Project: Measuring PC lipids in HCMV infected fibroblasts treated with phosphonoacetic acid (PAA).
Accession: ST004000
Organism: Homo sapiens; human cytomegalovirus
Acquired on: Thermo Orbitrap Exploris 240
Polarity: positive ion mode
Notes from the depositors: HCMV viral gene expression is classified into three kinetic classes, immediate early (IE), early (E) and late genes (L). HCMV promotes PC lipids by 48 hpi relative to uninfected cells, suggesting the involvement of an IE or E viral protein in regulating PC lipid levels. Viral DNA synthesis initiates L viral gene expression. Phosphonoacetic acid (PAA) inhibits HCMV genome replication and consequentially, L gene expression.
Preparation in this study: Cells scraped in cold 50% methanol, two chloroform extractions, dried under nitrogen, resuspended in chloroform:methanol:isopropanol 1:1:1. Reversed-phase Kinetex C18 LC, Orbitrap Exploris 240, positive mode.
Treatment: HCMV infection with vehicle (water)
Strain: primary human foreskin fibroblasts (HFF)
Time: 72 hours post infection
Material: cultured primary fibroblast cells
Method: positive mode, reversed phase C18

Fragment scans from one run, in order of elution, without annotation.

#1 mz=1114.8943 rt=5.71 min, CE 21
203.0849 <100> 259.1690 <35> 267.9545 <20> 349.3466 <21> 767.5760 <20> 907.9792 <21> 1032.5638 <22> 1114.8802 <32>

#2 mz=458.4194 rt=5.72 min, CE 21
55.0497 <22> 88.1120 <100> 125.9676 <20> 206.9845 <19>

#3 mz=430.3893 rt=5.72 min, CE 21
60.0808 <100> 64.9773 <13> 96.9549 <10> 98.9841 <19> 158.9640 <90> 182.8454 <11> 190.8397 <9> 311.2940 <18> 331.0938 <12> 360.0295 <28> 430.3893 <53>

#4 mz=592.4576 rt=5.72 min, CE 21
66.1515 <100> 99.4141 <92> 107.9740 <91> 117.0961 <88> 137.8252 <87> 210.7154 <94>

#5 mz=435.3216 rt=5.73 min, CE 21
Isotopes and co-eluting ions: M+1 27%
56.7547 <19> 73.4458 <18> 84.7024 <20> 92.3465 <19> 130.8445 <19> 134.2736 <21> 135.3660 <20> 142.4975 <23> 149.6248 <19> 205.2267 <28> 276.6201 <22> 435.3263 <100>

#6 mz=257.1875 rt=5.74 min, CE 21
88.0757 <3> 103.8496 <2> 141.1607 <2> 148.8705 <2> 257.1875 <100>

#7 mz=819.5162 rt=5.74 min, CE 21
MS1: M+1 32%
158.9641 <55> 184.0743 <37> 203.7979 <26> 377.3803 <22> 413.2668 <100> 518.4271 <21> 541.4758 <24> 549.7585 <24> 593.3591 <24> 606.7831 <28> 642.1647 <23> 696.0311 <30>

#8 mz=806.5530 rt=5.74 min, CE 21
103.8535 <4> 140.0258 <3> 160.9054 <3> 160.9139 <3> 184.0735 <12> 186.9500 <3> 301.1398 <6> 302.1455 <4> 303.1483 <5> 413.2659 <51> 414.2696 <100> 415.2723 <92> 416.2748 <46> 774.2437 <3> 786.5226 <3> 806.5533 <14>

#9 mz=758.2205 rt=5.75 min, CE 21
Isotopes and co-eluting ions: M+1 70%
149.0453 <8> 184.0732 <100> 202.0897 <16> 221.0839 <11> 239.0948 <13> 281.0514 <18> 299.0619 <45> 300.0614 <19> 355.0696 <19> 356.0707 <17> 359.0288 <21> 415.0366 <17> 416.0362 <23> 429.0882 <14> 430.0897 <9> 503.1072 <12> 504.1103 <9> 599.4081 <8>

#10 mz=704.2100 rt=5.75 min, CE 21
89.9670 <22> 95.8582 <18> 184.0736 <83> 190.0776 <22> 203.0853 <100> 211.2641 <20> 357.0692 <35> 656.7806 <22>

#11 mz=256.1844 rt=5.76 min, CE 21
194.0093 <7> 256.1843 <100>

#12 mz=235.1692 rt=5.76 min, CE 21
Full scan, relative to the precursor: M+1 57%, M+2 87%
89.1108 <1> 93.0622 <1> 116.9251 <1> 179.1068 <2> 204.9539 <1> 235.1692 <100>

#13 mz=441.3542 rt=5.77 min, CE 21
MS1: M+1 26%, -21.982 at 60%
441.3548 <100>

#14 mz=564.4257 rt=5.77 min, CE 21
106.0000 <88> 226.2048 <100> 268.0295 <87> 350.7139 <92>

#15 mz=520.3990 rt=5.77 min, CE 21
102.1278 <100> 189.9230 <20> 193.9720 <22>

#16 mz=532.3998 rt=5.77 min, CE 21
89.9165 <10> 142.1226 <100> 172.8862 <13> 174.1041 <11> 203.0855 <61> 214.2083 <12> 233.8678 <12> 265.8506 <10> 413.2668 <31>

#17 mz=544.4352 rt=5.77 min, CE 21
84.9289 <91> 154.1593 <100> 194.2269 <83> 216.0712 <90> 361.4269 <92> 423.4765 <98>

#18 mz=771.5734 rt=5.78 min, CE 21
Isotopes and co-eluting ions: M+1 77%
83.9101 <4> 169.0056 <4> 184.0733 <6> 203.0852 <18> 276.8972 <4> 394.8195 <3> 413.2661 <100> 414.2700 <5> 462.5117 <4> 588.4651 <5> 598.8807 <4>

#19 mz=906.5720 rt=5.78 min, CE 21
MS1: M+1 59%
203.0850 <14> 205.1225 <5> 219.1745 <8> 299.0621 <3> 355.0706 <5> 413.2662 <3> 415.1735 <3> 429.0885 <6> 443.1697 <57> 499.2308 <10> 555.2943 <17> 563.2262 <10> 591.2222 <14> 609.2321 <31> 611.3566 <6> 647.2876 <2> 665.2982 <3> 906.5732 <100>

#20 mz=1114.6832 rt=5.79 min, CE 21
189.0217 <9> 203.0854 <37> 207.9772 <9> 209.1175 <9> 237.1120 <62> 293.1747 <54> 819.4606 <10> 929.4652 <11> 949.7963 <9> 1097.6523 <19> 1114.6843 <100>

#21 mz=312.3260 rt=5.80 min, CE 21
54.0822 <1> 84.0717 <1> 92.8815 <1> 139.9017 <1> 149.9327 <1> 162.0062 <1> 175.8147 <1> 196.8812 <1> 312.3260 <100>

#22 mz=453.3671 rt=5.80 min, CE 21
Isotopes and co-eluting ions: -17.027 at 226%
60.0809 <100> 61.0842 <36> 105.9405 <15> 138.1825 <15> 181.1110 <15> 190.1384 <19> 418.7799 <13>

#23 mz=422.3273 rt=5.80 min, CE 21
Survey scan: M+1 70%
51.9871 <13> 71.0856 <26> 138.9311 <14> 149.0231 <100> 167.0341 <53> 168.8644 <14> 225.9234 <15> 294.8970 <19> 391.2837 <47>

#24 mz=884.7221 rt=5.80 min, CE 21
117.0912 <35> 155.8053 <34> 254.0837 <39> 380.3632 <33> 392.2190 <31> 413.2677 <57> 414.2704 <53> 599.4335 <36> 600.4401 <100> 625.0503 <37> 867.6924 <54>

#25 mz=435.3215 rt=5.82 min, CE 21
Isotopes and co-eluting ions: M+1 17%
53.9822 <85> 54.0775 <66> 164.9210 <84> 165.8854 <87> 276.8356 <84> 392.2878 <98> 408.1602 <100>

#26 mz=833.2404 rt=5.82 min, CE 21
87.9867 <6> 158.9643 <7> 181.1537 <7> 184.0736 <18> 191.0882 <6> 202.0897 <9> 221.0850 <8> 234.9083 <6> 281.0507 <7> 298.9084 <6> 299.0614 <10> 311.0557 <6> 355.0703 <31> 356.0710 <23> 413.2652 <8> 492.4713 <8> 745.4675 <6> 833.2419 <100>

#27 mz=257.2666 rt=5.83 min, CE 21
85.1075 <1> 195.0127 <1> 202.0898 <1> 257.2668 <100>

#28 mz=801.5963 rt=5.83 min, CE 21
146.0583 <23> 250.0680 <23> 411.2502 <55> 413.2672 <100> 585.0471 <21> 625.0181 <24> 660.6617 <21> 698.2181 <25> 801.5906 <35>

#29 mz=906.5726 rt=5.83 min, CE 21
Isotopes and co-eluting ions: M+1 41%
103.9218 <18> 105.0886 <18> 219.1741 <29> 225.0431 <17> 295.1192 <20> 355.0694 <32> 429.0869 <21> 430.0871 <20> 443.1692 <100> 444.1736 <89> 555.2937 <30> 556.2974 <25> 563.2291 <16> 564.2326 <21> 591.2222 <24> 592.2249 <31> 609.2320 <44> 610.2377 <55>

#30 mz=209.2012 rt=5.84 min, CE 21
149.0233 <28> 167.0339 <5> 191.0700 <1> 209.2012 <100>

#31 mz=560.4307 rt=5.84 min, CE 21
63.0595 <18> 69.9003 <19> 80.0061 <18> 85.9343 <18> 142.0227 <19> 158.9639 <70> 170.1542 <54> 203.0851 <100> 212.8625 <22> 392.7545 <19> 413.2687 <26>

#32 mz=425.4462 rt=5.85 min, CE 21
70.9838 <16> 114.8556 <12> 149.0235 <15> 158.9640 <100> 193.1408 <14> 282.1394 <16> 288.9211 <20> 303.0783 <14> 369.2802 <25> 403.3823 <15> 413.9651 <15>

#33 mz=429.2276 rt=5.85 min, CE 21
359.0278 <100>

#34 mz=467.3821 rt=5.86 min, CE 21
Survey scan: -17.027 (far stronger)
74.0963 <100> 75.0999 <29> 88.9201 <20> 232.1210 <21> 424.4296 <19>

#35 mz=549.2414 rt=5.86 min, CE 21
91.0174 <23> 121.8781 <25> 133.8770 <25> 189.0854 <21> 302.9560 <21> 413.2665 <100>

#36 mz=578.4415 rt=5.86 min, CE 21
81.9827 <72> 89.1156 <93> 90.1272 <79> 104.1071 <100> 105.1220 <91> 140.8812 <87> 253.7941 <90> 294.2413 <76>

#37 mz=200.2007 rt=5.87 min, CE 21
140.1433 <35> 200.2009 <100>

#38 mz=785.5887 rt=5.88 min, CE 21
152.1555 <15> 184.0737 <62> 203.0855 <100> 394.3002 <25> 395.3065 <25> 402.4146 <16> 413.2669 <63> 523.2990 <22> 732.3761 <17>

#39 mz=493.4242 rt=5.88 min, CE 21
85.1013 <5> 102.1277 <100> 103.1310 <23>

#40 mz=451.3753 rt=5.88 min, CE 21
60.0808 <100> 61.0841 <15> 149.0234 <3> 392.2879 <4>

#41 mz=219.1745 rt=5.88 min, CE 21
50.9574 <2> 52.9462 <2> 160.9874 <2> 202.0898 <3> 219.1743 <100>

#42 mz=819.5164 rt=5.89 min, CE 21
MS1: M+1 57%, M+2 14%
89.8910 <13> 159.0993 <11> 184.0732 <17> 429.2398 <100>

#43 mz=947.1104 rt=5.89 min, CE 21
203.0397 <19> 203.0853 <100> 230.1275 <18> 332.4012 <19> 693.5051 <20> 818.7914 <19>

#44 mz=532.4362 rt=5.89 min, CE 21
70.8850 <10> 71.9096 <12> 101.9889 <12> 142.1225 <100> 186.7857 <10> 216.0727 <11> 231.8457 <12> 231.9438 <11> 237.0524 <10> 368.9666 <11> 391.6909 <11> 413.2650 <17>

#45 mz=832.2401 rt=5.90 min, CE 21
103.0901 <5> 149.0445 <8> 158.9648 <4> 184.0735 <14> 202.2537 <5> 221.0844 <11> 225.0430 <6> 239.0945 <4> 260.0179 <5> 281.0509 <12> 299.0618 <18> 355.0703 <43> 359.0280 <6> 413.2679 <6> 415.0379 <11> 717.4778 <4> 818.4903 <4> 832.2401 <100>

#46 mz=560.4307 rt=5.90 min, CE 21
141.1640 <26> 158.9641 <100> 170.1534 <46> 479.9679 <29> 519.3903 <29>

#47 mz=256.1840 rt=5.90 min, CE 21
194.0092 <7> 256.1841 <100>

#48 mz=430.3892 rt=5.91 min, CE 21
60.0807 <100> 64.9774 <12> 73.0467 <5> 98.9842 <9> 109.1314 <6> 158.9640 <59> 200.8933 <5> 204.8268 <6> 253.1319 <5> 311.2942 <13> 333.9505 <6> 430.3885 <27>

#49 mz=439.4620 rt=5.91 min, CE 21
69.9127 <55> 70.9251 <54> 84.9767 <57> 102.1277 <100> 144.8232 <58> 174.9760 <57> 230.0845 <62> 280.3258 <61> 286.2567 <59> 377.8918 <61>

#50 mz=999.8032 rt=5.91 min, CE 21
117.0911 <75> 125.9297 <36> 153.8080 <36> 175.1329 <53> 225.0723 <38> 510.7472 <35> 576.7847 <43> 647.5143 <36> 715.5190 <100> 862.3754 <43> 878.1181 <44> 999.8021 <65>

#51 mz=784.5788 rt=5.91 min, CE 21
98.8790 <8> 112.1074 <8> 184.0733 <71> 393.2981 <100> 394.3009 <80> 413.0119 <10> 413.2661 <45> 414.2696 <45> 523.8049 <9> 528.6786 <10> 571.7128 <10> 647.8818 <9> 699.5601 <10> 712.5114 <9> 770.2139 <9> 784.5815 <26>

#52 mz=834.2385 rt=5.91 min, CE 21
113.0492 <7> 149.0453 <7> 184.0734 <22> 203.0849 <35> 239.0955 <8> 281.0498 <9> 300.0618 <8> 355.0699 <20> 356.0699 <12> 357.0681 <24> 432.2798 <8> 434.0328 <7> 516.5524 <8> 543.5675 <8> 665.5582 <8> 720.9115 <8> 747.4899 <28> 834.2399 <100>

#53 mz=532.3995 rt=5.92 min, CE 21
79.0043 <8> 123.1376 <9> 128.1020 <10> 142.1226 <100> 245.2107 <8> 319.1995 <9> 413.2644 <34> 490.4188 <9> 532.3976 <10>

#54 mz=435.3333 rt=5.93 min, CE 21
50.9838 <66> 67.0624 <78> 90.0415 <67> 98.9844 <100> 101.9002 <71> 154.0807 <74> 166.7917 <72> 295.3409 <66> 432.0667 <81>

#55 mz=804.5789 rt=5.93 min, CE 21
301.1407 <5> 413.2659 <100> 414.2693 <95>

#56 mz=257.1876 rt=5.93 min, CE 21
88.0759 <2> 129.8724 <2> 150.9454 <2> 163.0501 <2> 195.0125 <3> 196.0049 <3> 257.1875 <100>

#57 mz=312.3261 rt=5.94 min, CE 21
94.0880 <1> 107.1393 <1> 159.0864 <1> 203.0850 <3> 232.9004 <1> 247.3022 <1> 312.3259 <100>

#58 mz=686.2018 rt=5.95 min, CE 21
73.0470 <7> 151.1741 <7> 341.0184 <9> 355.0715 <11> 356.0712 <7> 357.0688 <8> 359.0281 <13> 429.0898 <12> 431.0873 <20> 624.3992 <8> 627.6989 <9> 686.2026 <100>

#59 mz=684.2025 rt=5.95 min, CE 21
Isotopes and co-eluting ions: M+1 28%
73.0468 <5> 103.8573 <3> 103.9846 <3> 118.9220 <4> 149.0452 <7> 221.0842 <9> 225.0430 <5> 265.2725 <4> 281.0511 <4> 299.0622 <3> 307.0137 <4> 341.0189 <17> 355.0692 <27> 359.0277 <30> 429.0888 <31> 459.0202 <4> 459.9286 <4> 684.2025 <100>

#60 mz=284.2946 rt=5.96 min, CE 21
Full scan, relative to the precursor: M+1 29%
284.0563 <1> 284.2944 <100>

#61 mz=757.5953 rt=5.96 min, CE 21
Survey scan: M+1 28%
184.0731 <3> 281.0516 <5> 299.0613 <9> 341.0187 <3> 355.0703 <4> 359.0287 <5> 367.3182 <7> 413.2662 <100> 415.0358 <4> 503.1075 <4>

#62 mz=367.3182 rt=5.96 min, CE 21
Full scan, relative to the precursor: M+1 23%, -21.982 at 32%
285.2985 <1> 367.3181 <100>

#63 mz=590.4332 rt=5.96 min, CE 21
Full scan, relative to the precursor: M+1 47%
102.1277 <100> 590.4323 <20>

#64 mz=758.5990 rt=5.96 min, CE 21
149.0450 <19> 184.0735 <98> 221.0847 <21> 225.0431 <15> 239.0954 <19> 281.0506 <41> 299.0620 <80> 300.0634 <9> 341.0175 <26> 344.9755 <8> 355.0698 <39> 359.0284 <41> 360.0284 <8> 413.2661 <100> 414.2693 <94> 415.0363 <33> 429.0881 <34> 503.1070 <32>

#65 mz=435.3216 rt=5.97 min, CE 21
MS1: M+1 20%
63.0405 <28> 98.8755 <32> 141.8420 <29> 435.3250 <100>

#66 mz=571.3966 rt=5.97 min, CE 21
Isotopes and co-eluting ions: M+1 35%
571.3962 <100>

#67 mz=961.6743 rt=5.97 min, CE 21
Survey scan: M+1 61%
413.2661 <100> 414.2698 <5> 571.3966 <13> 961.6740 <9>

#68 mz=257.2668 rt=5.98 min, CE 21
89.9611 <1> 195.0128 <2> 257.2669 <100>

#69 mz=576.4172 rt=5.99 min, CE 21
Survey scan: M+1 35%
88.1120 <100> 576.4172 <23>

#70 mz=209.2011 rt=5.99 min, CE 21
149.0233 <31> 150.0265 <1> 167.0339 <5> 209.2011 <100>

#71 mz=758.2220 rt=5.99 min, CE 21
149.0448 <8> 184.0734 <42> 221.0842 <9> 225.0425 <5> 239.0954 <6> 281.0510 <14> 299.0618 <27> 341.0179 <7> 355.0696 <11> 359.0289 <15> 367.3176 <6> 411.4766 <3> 413.2661 <69> 414.2697 <18> 415.0364 <14> 429.0888 <21> 503.1078 <13> 758.2211 <100>

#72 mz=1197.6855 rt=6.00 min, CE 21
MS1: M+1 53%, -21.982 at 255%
132.9872 <1> 336.0666 <28> 704.5408 <1> 744.5339 <1> 866.5989 <1> 884.6066 <17> 885.6155 <2> 1179.6731 <11> 1197.6835 <100>

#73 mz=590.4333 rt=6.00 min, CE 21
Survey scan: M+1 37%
102.1277 <100> 103.1311 <19> 136.0690 <4> 138.0235 <4> 186.9769 <4> 282.2920 <4> 469.9806 <4>

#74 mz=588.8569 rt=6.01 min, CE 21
84.9942 <18> 149.0803 <17> 149.9870 <17> 184.0734 <17> 260.7650 <17> 264.2682 <92> 265.2718 <21> 365.1042 <24> 370.8936 <18> 579.3494 <100> 579.8504 <54> 580.3546 <28> 588.8492 <22>
